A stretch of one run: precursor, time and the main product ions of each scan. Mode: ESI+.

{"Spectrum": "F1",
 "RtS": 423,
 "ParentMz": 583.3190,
 "mz": [239.2491,240.2538,310.1954,319.2522,321.2563,339.2725,395.1662,395.1817,401.2138,403.3647,403.3835,404.3707,404.3867,419.2240,419.2463,420.2344,467.3473,485.3728],
 "y": [1000,113,103,99,318,128,87,87,104,150,138,165,92,298,92,108,87,299]}

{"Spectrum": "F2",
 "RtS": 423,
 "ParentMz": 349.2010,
 "mz": [71.0608,91.0519,93.0666,93.0728,95.0486,95.0553,105.0710,107.0874,119.0878,121.1018,145.1026,146.1042,153.1393,163.1116,164.1147,250.1248,267.1492,267.1606],
 "y": [1000,29,40,33,67,70,28,47,98,130,210,30,226,310,24,23,59,39]}

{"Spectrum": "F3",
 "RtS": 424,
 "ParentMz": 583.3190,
 "mz": [184.0293,239.2489,240.2460,321.1565,321.2575,321.2702,339.2765,394.2199,403.3669,419.2175,419.2327,420.2322,436.3027,454.4754,485.3740,521.2207,537.2628,583.3142],
 "y": [111,1000,125,223,292,152,99,97,250,135,170,372,147,125,171,97,139,575]}

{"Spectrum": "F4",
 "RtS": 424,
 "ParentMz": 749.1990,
 "mz": [138.1029,321.1592,362.2372,544.1393,546.1021,563.9199,601.1964,619.9075,643.3056,702.2285,749.2076],
 "y": [5,6,5,9,8,7,54,5,5,6,1000]}

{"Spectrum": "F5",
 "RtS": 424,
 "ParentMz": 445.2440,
 "mz": [149.0958,155.0756,156.0757,188.0404,206.0466,240.2333,241.2367,280.1915,281.1940,281.2206,282.1978,282.2095,285.2890,307.2730,308.2772,353.2800,401.2508,445.2438],
 "y": [24,17,20,19,715,1000,104,51,63,23,47,22,21,231,24,16,18,33]}

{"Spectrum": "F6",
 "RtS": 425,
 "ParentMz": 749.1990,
 "mz": [210.1244,381.1268,392.1991,423.2898,459.1631,463.2615,495.3064,521.2618,572.2569,585.8902,601.1757,601.2009,602.1914,685.0610,688.3878,701.3192,714.3887,749.2062],
 "y": [10,9,7,13,11,7,10,7,10,7,21,59,16,8,8,9,12,1000]}

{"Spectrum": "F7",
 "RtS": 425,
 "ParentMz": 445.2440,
 "mz": [109.1052,126.1306,127.1306,155.0686,188.0332,206.0472,207.0454,207.0564,240.2333,241.2347,241.2475,280.1928,281.1964,281.2213,282.2068,307.2751,308.2798,428.2396],
 "y": [20,22,15,39,24,578,16,27,1000,101,37,89,99,16,65,130,22,14]}

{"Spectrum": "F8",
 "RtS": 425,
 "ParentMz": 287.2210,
 "mz": [67.0521,93.0773,109.0123,116.0720,116.1395,143.0899,149.0109,157.1003,161.0942,162.1394,203.1712,206.1849,215.1698,229.1023,229.1807,230.1186,230.1865,257.2164],
 "y": [370,481,361,481,463,509,491,380,398,787,500,417,1000,370,685,361,509,870]}

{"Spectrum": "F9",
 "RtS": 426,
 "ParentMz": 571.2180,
 "mz": [227.0887,281.1013,282.1126,295.1167,295.1293,299.1176,367.1376,381.1545,382.1612,399.1650,407.2186,407.2625,408.2837,467.1902,467.2094,468.2059,472.8535,485.1961],
 "y": [153,243,181,654,173,251,161,1000,239,558,160,194,231,748,225,204,149,411]}

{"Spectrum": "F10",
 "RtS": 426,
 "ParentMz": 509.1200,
 "mz": [149.0230,149.0932,205.0482,205.0598,207.0672,247.1063,263.0914,265.1096,266.1071,266.1204,298.1070,299.1285,345.1962,346.2473,427.2447,464.2798,465.2255,491.2441],
 "y": [203,59,188,50,267,51,500,1000,57,88,48,72,52,44,67,48,44,50]}

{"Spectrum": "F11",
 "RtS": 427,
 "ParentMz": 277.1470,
 "mz": [107.0886,109.1067,110.0670,135.0811,136.0794,154.0847,157.1021,158.1064,161.0846,171.1210,172.1134,176.1071,201.0511,233.1416,235.1473,242.0489,260.1277,263.1646],
 "y": [255,242,161,295,285,312,1000,198,175,181,178,205,217,235,255,225,185,448]}

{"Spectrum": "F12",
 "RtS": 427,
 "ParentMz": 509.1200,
 "mz": [117.0579,133.0927,149.0206,149.0272,149.1005,205.0472,207.0652,263.0927,264.0983,265.1091,266.1082,287.0850,299.1264,310.1871,328.1951,347.2512,378.0624,430.2640],
 "y": [73,92,184,123,67,179,382,493,84,1000,149,176,85,103,74,117,67,109]}

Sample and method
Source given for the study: cover crops
Preparation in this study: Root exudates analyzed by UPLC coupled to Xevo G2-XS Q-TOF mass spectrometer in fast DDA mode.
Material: root exudate
Data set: CoverCrop RootExudates LCMS/MS DDA
Tags: cover crops
MassIVE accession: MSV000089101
